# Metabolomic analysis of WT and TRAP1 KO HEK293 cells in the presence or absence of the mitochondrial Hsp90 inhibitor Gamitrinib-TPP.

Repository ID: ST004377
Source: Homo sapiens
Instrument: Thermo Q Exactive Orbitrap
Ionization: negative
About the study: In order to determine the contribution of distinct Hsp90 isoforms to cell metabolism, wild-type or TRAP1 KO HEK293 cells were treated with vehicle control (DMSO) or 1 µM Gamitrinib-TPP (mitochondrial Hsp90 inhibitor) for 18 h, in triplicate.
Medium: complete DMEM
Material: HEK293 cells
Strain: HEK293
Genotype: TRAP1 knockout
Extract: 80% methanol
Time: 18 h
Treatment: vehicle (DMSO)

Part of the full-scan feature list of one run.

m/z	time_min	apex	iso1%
260.979	10.88	5.3e5	-
316.115	10.88	4.6e5	13
145.018	10.88	3.4e5	-
96.970	10.89	8.2e6	-
168.043	10.89	2.6e6	5
94.925	10.89	2.1e6	-
232.925	10.89	4.5e5	-
134.895	10.89	3.7e5	-
89.024	10.91	4.1e6	-
133.014	10.91	3.4e6	-
92.928	10.91	3.3e6	-
286.912	10.91	1.7e6	-
216.036	10.91	1.7e6	12
114.020	10.91	1.1e6	-
132.030	10.91	1.1e6	-
132.946	10.91	9.9e5	-
117.019	10.91	7.7e5	-
75.009	10.91	7.5e5	-
174.947	10.91	7.5e5	-
288.909	10.91	7.1e5	-
146.046	10.91	6.4e5	-
130.062	10.91	6.3e5	-
134.944	10.91	3.9e5	-
156.030	10.91	3.7e5	-
155.046	10.91	3.7e5	-
102.020	10.91	3.2e5	-
195.051	10.93	3.8e6	7
150.887	10.93	4.4e5	-
131.046	10.95	1.4e7	5
141.017	10.95	2.6e6	-
343.091	10.95	2.0e6	13
88.004	10.95	1.5e6	-
113.036	10.95	1.2e6	4
282.065	10.95	1.2e6	10
318.042	10.95	7.9e5	10
167.023	10.95	5.0e5	-
152.884	10.95	4.2e5	-
268.801	10.95	3.5e5	-
87.009	10.97	1.4e6	-
127.015	10.97	9.4e5	-
116.973	10.97	3.6e5	-
130.957	10.99	3.1e6	-
132.954	10.99	1.3e6	-
698.088	11.04	5.3e5	28
540.054	11.06	3.6e5	16
307.115	11.08	1.3e7	12
74.025	11.08	1.6e6	-
305.045	11.08	1.4e6	-
187.072	11.08	8.1e5	10
662.108	11.08	7.5e5	24
318.077	11.10	1.0e6	13
365.073	11.10	3.6e5	13
104.035	11.16	3.8e6	-
270.066	11.20	5.8e5	7
272.055	11.20	3.9e5	11
161.994	11.22	7.5e5	-
104.035	11.24	4.4e6	3
286.912	11.24	1.4e6	-
232.925	11.24	3.6e5	-
231.060	11.27	4.1e5	-
278.001	11.29	1.2e6	-
116.035	11.29	7.3e5	6
236.078	11.31	2.3e6	9
174.088	11.31	5.9e5	5
266.088	11.35	1.7e6	11
328.115	11.35	4.8e5	13
141.017	11.37	5.3e6	-
155.002	11.37	4.7e6	-
328.059	11.39	8.0e5	10
94.981	11.41	4.4e5	-
75.009	11.43	5.7e5	-
321.087	11.43	4.0e5	12
304.061	11.43	4.0e5	12
306.077	11.45	6.5e7	11
489.143	11.45	9.6e5	17
425.146	11.45	6.3e5	15
129.056	11.45	5.4e5	-
272.089	11.45	4.2e5	10
242.080	11.47	3.1e7	8
168.043	11.47	1.5e7	5
218.036	11.47	1.9e6	6
228.064	11.47	1.2e6	-
205.072	11.47	3.9e5	-
78.959	11.47	3.2e5	-
114.020	11.53	6.7e5	-
83.025	11.53	3.6e5	-
119.035	11.55	4.2e6	-
154.028	11.55	7.3e5	-
102.056	11.57	9.2e5	-
146.051	11.59	1.1e6	-
146.091	11.59	4.4e5	-
146.040	11.63	1.8e6	-
101.024	11.63	7.7e5	-
146.038	11.63	6.7e5	-
146.001	11.63	4.4e5	-
146.036	11.63	3.4e5	-
329.112	11.65	2.2e6	9
102.056	11.65	1.2e6	5
127.015	11.65	9.7e5	7
112.986	11.65	6.9e5	-
